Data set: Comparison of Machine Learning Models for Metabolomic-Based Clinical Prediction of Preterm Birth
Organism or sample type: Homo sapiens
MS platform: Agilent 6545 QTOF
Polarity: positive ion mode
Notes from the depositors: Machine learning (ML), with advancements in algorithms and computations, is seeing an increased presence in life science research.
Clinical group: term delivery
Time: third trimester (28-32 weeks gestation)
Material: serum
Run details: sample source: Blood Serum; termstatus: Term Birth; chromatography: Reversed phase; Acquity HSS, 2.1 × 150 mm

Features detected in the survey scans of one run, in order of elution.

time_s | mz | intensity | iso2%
350 | 156.050 | 3.9e2 | -
350 | 281.097 | 1.5e3 | -
350 | 189.003 | 5.3e2 | -
350 | 416.148 | 4.3e2 | -
350 | 225.110 | 3.8e2 | -
350 | 265.052 | 3.6e2 | -
350 | 341.189 | 3.1e2 | -
351 | 219.089 | 1.4e3 | -
351 | 229.075 | 1.4e3 | -
351 | 263.058 | 1.1e3 | -
351 | 117.091 | 8.6e2 | -
351 | 246.130 | 5.6e2 | -
351 | 432.163 | 5.3e2 | -
351 | 469.192 | 5.1e2 | -
351 | 533.187 | 5.0e2 | -
351 | 88.932 | 4.4e2 | -
351 | 237.061 | 4.0e2 | -
351 | 281.023 | 3.6e2 | -
351 | 321.121 | 1.9e3 | -
351 | 419.195 | 1.9e3 | -
351 | 235.092 | 1.8e3 | -
351 | 297.062 | 1.4e3 | -
351 | 161.065 | 1.3e3 | -
351 | 217.589 | 1.0e3 | -
351 | 360.057 | 9.2e2 | -
351 | 107.966 | 8.9e2 | -
351 | 403.228 | 7.8e2 | -
351 | 332.120 | 7.2e2 | -
351 | 331.617 | 6.5e2 | -
351 | 327.143 | 6.5e2 | -
351 | 456.141 | 6.3e2 | -
351 | 217.089 | 6.2e2 | -
351 | 203.111 | 6.0e2 | -
351 | 245.047 | 5.7e2 | -
351 | 336.086 | 5.7e2 | -
351 | 279.073 | 5.0e2 | -
351 | 285.065 | 4.9e2 | -
351 | 220.086 | 4.9e2 | -
351 | 296.108 | 4.8e2 | -
351 | 186.005 | 4.6e2 | -
351 | 333.038 | 3.8e2 | -
351 | 223.049 | 1.3e3 | -
351 | 324.134 | 1.1e3 | -
351 | 251.089 | 8.4e2 | -
351 | 190.001 | 6.7e2 | -
351 | 140.068 | 4.9e2 | -
351 | 426.677 | 4.5e2 | -
351 | 293.053 | 4.5e2 | -
351 | 377.046 | 4.1e2 | -
351 | 259.101 | 4.0e2 | -
351 | 334.137 | 3.8e2 | -
351 | 231.107 | 3.8e2 | -
351 | 449.221 | 3.7e2 | -
351 | 90.976 | 3.6e2 | -
351 | 350.028 | 3.2e2 | -
351 | 312.648 | 3.2e2 | -
352 | 345.157 | 7.6e2 | -
352 | 319.083 | 3.5e2 | -
352 | 273.070 | 3.1e2 | -
352 | 86.517 | 6.4e2 | -
353 | 375.234 | 1.2e3 | -
353 | 136.056 | 1.1e3 | -
353 | 203.065 | 5.3e2 | -
353 | 206.087 | 4.4e2 | -
353 | 329.193 | 1.2e3 | -
353 | 112.991 | 7.9e2 | -
353 | 156.068 | 7.2e2 | -
353 | 263.126 | 3.7e2 | -
353 | 237.109 | 8.1e2 | -
354 | 283.151 | 1.1e3 | -
354 | 196.131 | 7.0e2 | -
354 | 241.104 | 7.3e2 | -
354 | 223.094 | 3.6e2 | -
354 | 581.349 | 9.6e2 | -
354 | 137.551 | 3.6e2 | -
355 | 123.081 | 8.5e2 | -
355 | 157.083 | 4.1e2 | -
355 | 105.051 | 3.1e2 | -
355 | 465.247 | 5.4e2 | -
355 | 179.599 | 4.5e2 | -
356 | 156.138 | 5.8e2 | -
356 | 355.126 | 5.5e2 | -
357 | 179.105 | 8.9e2 | -
357 | 273.167 | 8.6e2 | -
357 | 233.078 | 1.5e3 | -
357 | 233.115 | 4.0e2 | -
357 | 464.189 | 3.9e2 | -
357 | 279.156 | 7.8e2 | -
357 | 374.214 | 6.4e2 | -
358 | 551.301 | 3.3e2 | -
358 | 419.260 | 1.8e3 | -
358 | 223.130 | 1.7e3 | -
358 | 625.375 | 8.0e2 | -
358 | 152.016 | 4.6e2 | -
359 | 195.099 | 6.0e2 | -
359 | 139.112 | 4.2e2 | -
359 | 287.182 | 1.0e3 | -
359 | 209.078 | 5.1e2 | -
360 | 144.138 | 1.2e3 | -
360 | 333.144 | 1.1e3 | -
360 | 224.127 | 4.4e2 | -
361 | 219.098 | 4.7e2 | -
361 | 295.151 | 9.1e2 | -
362 | 225.110 | 3.6e2 | -
362 | 157.083 | 3.2e2 | -
362 | 280.019 | 5.4e2 | -
362 | 149.024 | 4.8e2 | -
363 | 257.136 | 3.8e2 | -
363 | 325.161 | 3.6e2 | -
363 | 271.151 | 1.2e3 | -
363 | 203.104 | 1.4e3 | -
364 | 107.966 | 3.5e2 | -
364 | 214.113 | 4.0e2 | -
364 | 108.051 | 3.7e2 | -
365 | 177.148 | 7.9e2 | -
365 | 261.105 | 6.9e2 | -
365 | 143.054 | 7.7e2 | -
365 | 59.049 | 3.4e2 | -
365 | 247.153 | 1.3e3 | -
365 | 508.316 | 4.3e2 | -
366 | 163.568 | 1.1e3 | -
366 | 309.130 | 6.6e2 | -
366 | 313.161 | 4.3e2 | -
366 | 368.209 | 3.4e2 | -
366 | 317.192 | 3.4e2 | -
366 | 291.118 | 1.4e3 | -
366 | 246.023 | 3.4e2 | -
367 | 239.162 | 1.3e3 | -
367 | 251.125 | 9.0e2 | -
367 | 237.146 | 8.6e2 | -
367 | 239.088 | 8.3e2 | -
367 | 282.167 | 4.5e2 | -
367 | 943.989 | 3.7e2 | -
367 | 271.150 | 1.3e3 | -
367 | 236.126 | 3.4e2 | -
368 | 283.151 | 2.0e3 | -
368 | 255.120 | 6.3e2 | -
368 | 507.313 | 1.9e3 | -
368 | 178.086 | 4.7e2 | -
368 | 390.221 | 3.2e2 | -
369 | 253.140 | 8.8e2 | -
369 | 225.110 | 4.7e2 | -
369 | 239.125 | 4.6e2 | -
369 | 202.099 | 7.7e2 | -
370 | 224.081 | 3.4e2 | -
370 | 285.097 | 7.3e2 | -
370 | 69.495 | 3.1e2 | -
371 | 551.339 | 1.7e3 | -
371 | 309.166 | 3.9e2 | -
371 | 125.095 | 3.6e2 | -
372 | 227.060 | 3.2e2 | -
372 | 211.094 | 9.5e2 | -
372 | 347.159 | 3.3e2 | -
372 | 277.141 | 7.9e2 | -
372 | 233.075 | 4.3e2 | -
373 | 303.120 | 5.5e2 | -
373 | 552.342 | 4.7e2 | -
374 | 209.078 | 4.0e2 | -
374 | 233.114 | 1.0e3 | -
374 | 325.161 | 5.1e2 | -
375 | 357.187 | 1.7e3 | -
375 | 241.140 | 1.0e3 | -
375 | 302.232 | 8.4e2 | -
375 | 263.125 | 3.2e2 | -
375 | 239.162 | 1.7e3 | -
376 | 595.365 | 1.3e3 | -
376 | 293.172 | 3.3e2 | -
376 | 237.109 | 9.3e2 | -
376 | 183.149 | 5.6e2 | -
376 | 341.193 | 4.1e2 | -
376 | 305.135 | 3.4e2 | -
377 | 596.368 | 3.2e2 | -
377 | 197.079 | 8.8e2 | -
377 | 61.007 | 7.9e2 | -
378 | 225.146 | 5.8e2 | -
378 | 285.130 | 3.4e2 | -
378 | 264.157 | 1.2e3 | -
378 | 88.509 | 3.4e2 | -
378 | 291.120 | 3.4e2 | -
379 | 227.127 | 4.9e2 | -
379 | 169.086 | 3.4e2 | -
379 | 255.120 | 1.3e3 | -
379 | 303.119 | 4.4e2 | -
379 | 105.033 | 3.2e2 | -
379 | 123.080 | 4.6e2 | -
379 | 231.099 | 4.4e2 | -
379 | 311.182 | 4.2e2 | -
379 | 242.175 | 3.2e2 | -
380 | 639.390 | 8.9e2 | -
380 | 158.002 | 4.4e2 | -
381 | 261.110 | 8.8e2 | -
381 | 323.145 | 5.5e2 | -
381 | 223.093 | 5.3e2 | -
381 | 683.417 | 4.9e2 | -
381 | 235.130 | 1.0e3 | -
381 | 353.203 | 5.5e2 | -
381 | 285.166 | 4.2e2 | -
381 | 309.166 | 3.6e2 | -
381 | 363.216 | 4.7e2 | -
382 | 208.075 | 5.9e2 | -
